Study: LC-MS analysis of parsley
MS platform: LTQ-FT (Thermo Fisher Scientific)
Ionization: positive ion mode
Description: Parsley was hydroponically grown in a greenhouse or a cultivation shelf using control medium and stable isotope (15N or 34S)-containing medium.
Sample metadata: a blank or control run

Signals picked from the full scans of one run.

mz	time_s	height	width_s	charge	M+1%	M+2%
620.3651	6160	7.5e3	117	-	-	-
555.2777	6160	4.5e3	15	-	-	-
428.2492	6162	7.0e3	54	-	-	-
592.3703	6162	6.2e3	43	-	-	-
522.3279	6162	5.8e3	73	-	-	-
532.3480	6162	5.5e3	21	-	-	-
554.3182	6162	4.9e3	17	-	-	-
478.2652	6164	9.7e3	25	-	-	-
618.4216	6164	7.1e3	46	-	-	-
494.2600	6164	6.5e3	88	-	-	-
582.3126	6164	5.4e3	27	-	-	-
415.1940	6164	5.3e3	15	-	-	-
602.4270	6164	5.2e3	65	-	-	-
518.3328	6164	4.6e3	37	-	-	-
594.3122	6164	4.5e3	21	-	-	-
604.4064	6166	8.5e3	21	-	-	-
387.1988	6166	7.1e3	17	-	-	-
381.0501	6166	6.9e3	23	-	-	-
578.3181	6166	6.6e3	73	-	-	-
473.2361	6166	4.3e3	13	-	-	-
615.3351	6166	4.3e3	23	-	-	-
528.4264	6168	8.2e3	96	-	-	-
334.8631	6168	7.1e3	38	-	-	-
592.3334	6168	6.9e3	44	-	-	-
394.6631	6168	6.5e3	23	-	-	-
716.5314	6168	6.1e3	38	-	-	-
1118.8703	6168	6.1e3	15	-	-	-
636.3602	6168	5.8e3	46	-	-	-
630.4586	6168	5.5e3	17	-	-	-
506.3332	6168	5.3e3	19	-	-	-
451.0707	6168	5.3e3	31	-	-	-
481.2414	6170	8.0e3	105	-	-	-
480.4371	6170	7.2e3	17	-	-	-
954.6545	6170	6.2e3	8	-	-	-
448.5391	6170	5.5e3	25	-	-	-
428.3374	6170	4.7e3	21	-	-	-
348.2019	6170	4.7e3	36	-	-	-
571.2737	6170	4.5e3	15	-	-	-
409.2811	6172	9.5e3	21	-	-	-
423.2943	6172	8.5e3	15	-	-	-
514.4473	6172	6.6e3	44	-	-	-
614.3392	6172	5.7e3	23	-	-	-
576.3383	6172	5.2e3	19	-	-	-
644.4742	6172	5.2e3	36	-	-	-
538.3228	6172	4.9e3	15	-	-	-
714.5149	6172	4.8e3	17	-	-	-
632.4746	6172	4.7e3	35	-	-	-
535.3976	6172	4.6e3	15	-	-	-
436.3060	6174	7.7e3	46	-	-	-
512.4314	6174	7.1e3	73	-	-	-
674.5213	6174	6.9e3	29	-	-	-
584.3286	6174	5.8e3	42	-	-	-
439.2303	6174	5.5e3	21	-	-	-
694.6360	6174	4.7e3	15	-	-	-
614.4271	6174	4.5e3	36	-	-	-
672.5284	6177	8.3e3	11	-	-	-
552.3383	6177	7.1e3	25	-	-	-
488.2708	6177	7.0e3	17	-	-	-
424.3062	6177	6.9e3	17	-	-	-
1057.2969	6177	6.7e3	36	-	-	-
552.3019	6177	6.1e3	48	-	-	-
613.3198	6177	5.5e3	27	-	-	-
622.3440	6177	5.5e3	29	-	-	-
486.4156	6177	5.4e3	19	-	-	-
476.2495	6177	5.3e3	8	-	-	-
364.1968	6177	5.3e3	21	-	-	-
678.4085	6177	4.3e3	13	-	-	-
429.2614	6179	9.2e3	10	-	-	-
408.2595	6179	6.9e3	54	-	-	-
511.2521	6179	6.9e3	46	-	-	-
504.3168	6179	6.4e3	30	-	-	-
591.3000	6179	6.1e3	15	-	-	-
680.3857	6179	5.6e3	25	-	-	-
470.3841	6179	5.6e3	36	-	-	-
382.2438	6179	5.5e3	21	-	-	-
439.1940	6179	4.9e3	44	-	-	-
402.2482	6179	4.6e3	13	-	-	-
542.4423	6181	7.9e3	86	-	-	-
356.4726	6181	7.8e3	34	-	-	-
364.2333	6181	7.6e3	34	-	-	-
390.2489	6181	7.3e3	110	-	-	-
541.2991	6181	7.3e3	13	-	-	-
727.5096	6181	7.1e3	42	-	-	-
452.2858	6181	6.8e3	130	-	-	-
501.2675	6181	6.7e3	141	-	-	-
686.5209	6181	6.6e3	40	-	-	-
517.5931	6181	6.2e3	21	-	-	-
498.2909	6181	5.8e3	21	-	-	-
622.3807	6181	5.6e3	79	-	-	-
604.3695	6181	4.7e3	17	-	-	-
381.1887	6181	4.6e3	19	-	-	-
644.5106	6183	9.5e3	151	-	-	-
381.0560	6183	9.5e3	21	-	-	-
502.2952	6183	9.3e3	19	-	-	-
530.4421	6183	9.2e3	132	-	-	-
425.0224	6183	8.0e3	23	-	-	-
866.4612	6183	7.5e3	77	-	-	-
334.8674	6183	7.0e3	15	-	-	-
457.2412	6183	6.0e3	23	-	-	-
628.5162	6183	5.5e3	40	-	-	-
190.5283	6183	5.0e3	17	-	-	-
610.3433	6183	4.9e3	29	-	-	-
564.3026	6183	4.7e3	32	-	-	-
398.3631	6185	8.2e3	17	-	-	-
434.2751	6185	8.2e3	130	-	-	-
574.4688	6185	5.5e3	94	-	-	-
466.3018	6185	5.3e3	19	-	-	-
740.6772	6185	4.9e3	17	-	-	-
450.3206	6185	4.8e3	27	-	-	-
565.5674	6187	8.1e3	182	-	-	-
426.2336	6187	7.8e3	86	-	-	-
596.3282	6187	7.4e3	77	-	-	-
544.4581	6187	6.7e3	23	-	-	-
520.0887	6187	6.5e3	29	-	-	-
362.2175	6187	6.3e3	58	-	-	-
658.5264	6187	5.9e3	23	-	-	-
374.2176	6187	5.6e3	65	-	-	-
670.5267	6187	5.5e3	17	-	-	-
688.5006	6187	4.5e3	13	-	-	-
500.3952	6187	4.5e3	11	-	-	-
588.4839	6189	6.4e3	38	-	-	-
750.9900	6189	6.1e3	17	-	-	-
449.9423	6189	6.0e3	69	-	-	-
404.2282	6189	5.7e3	115	-	-	-
456.2808	6189	5.4e3	34	-	-	-
450.2237	6189	5.1e3	19	-	-	-
1146.3299	6189	5.0e3	40	-	-	-
626.4628	6189	5.0e3	29	-	-	-
654.5765	6189	4.9e3	17	-	-	-
690.5915	6191	8.2e3	13	-	-	-
564.2786	6191	5.5e3	31	-	-	-
518.3330	6191	5.4e3	10	-	-	-
614.4636	6193	6.9e3	102	-	-	-
472.4000	6193	6.5e3	46	-	-	-
598.4686	6193	6.2e3	67	-	-	-
634.3802	6193	6.1e3	40	-	-	-
518.2968	6193	6.0e3	27	-	-	-
488.2857	6193	5.8e3	31	-	-	-
477.3554	6193	5.6e3	29	-	-	-
482.3838	6193	5.4e3	31	-	-	-
477.2311	6193	5.2e3	61	-	-	-
535.3974	6193	5.1e3	19	-	-	-
496.3122	6193	5.0e3	15	-	-	-
366.2125	6193	4.2e3	31	-	-	-
666.6401	6196	7.7e3	180	-	-	-
356.4549	6196	7.6e3	17	-	-	-
441.2096	6196	6.9e3	40	-	-	-
646.4892	6196	4.4e3	31	-	-	-
443.2254	6198	8.9e3	84	-	-	-
538.1613	6198	7.1e3	17	-	-	-
566.3542	6198	6.7e3	38	-	-	-
536.3437	6198	6.0e3	15	-	-	-
612.4839	6198	5.9e3	40	-	-	-
224.1856	6198	5.2e3	10	-	-	-
672.5052	6198	5.2e3	27	-	-	-
516.3540	6198	4.8e3	23	-	-	-
548.3436	6200	7.9e3	84	-	-	-
381.0423	6200	7.5e3	27	-	-	-
394.6524	6200	7.0e3	19	-	-	-
718.4243	6200	6.8e3	29	-	-	-
334.8547	6200	6.7e3	21	-	-	-
630.4579	6200	5.4e3	42	-	-	-
484.3999	6200	5.0e3	21	-	-	-
570.4374	6200	4.9e3	8	-	-	-
604.4430	6200	4.3e3	17	-	-	-
381.0306	6202	8.1e3	15	-	-	-
424.9992	6202	7.0e3	21	-	-	-
624.3601	6202	6.5e3	63	-	-	-
960.9598	6202	5.4e3	19	-	-	-
526.2864	6202	4.9e3	13	-	-	-
649.4653	6202	4.8e3	31	-	-	-
480.2804	6204	9.9e3	21	-	-	-
550.3588	6204	5.8e3	21	-	-	-
496.2758	6204	5.8e3	75	-	-	-
607.4184	6204	4.9e3	15	-	-	-
464.2857	6206	9.3e3	38	-	-	-
584.4529	6206	7.7e3	161	-	-	-
538.3223	6206	6.7e3	27	-	-	-
618.4222	6206	6.7e3	12	-	-	-
954.5878	6206	6.0e3	12	-	-	-
536.2698	6206	5.6e3	12	-	-	-
190.5220	6206	4.9e3	19	-	-	-
538.1638	6208	7.4e3	21	-	-	-
427.2305	6208	7.1e3	81	-	-	-
384.3475	6208	4.7e3	29	-	-	-
356.4610	6210	9.5e3	17	-	-	-
1222.3468	6210	7.7e3	63	-	-	-
399.1990	6210	7.1e3	19	-	-	-
616.4430	6210	6.7e3	46	-	-	-
572.4528	6210	6.7e3	123	-	-	-
548.3074	6210	6.6e3	54	-	-	-
588.4842	6210	6.5e3	25	-	-	-
541.2993	6210	6.0e3	33	-	-	-
836.5564	6210	5.5e3	31	-	-	-
526.1720	6210	5.5e3	15	-	-	-
434.2391	6210	4.3e3	10	-	-	-
436.2545	6212	9.8e3	148	-	-	-
642.4945	6212	8.9e3	75	-	-	-
394.2438	6212	8.7e3	226	-	-	-
334.8587	6212	8.2e3	29	-	-	-
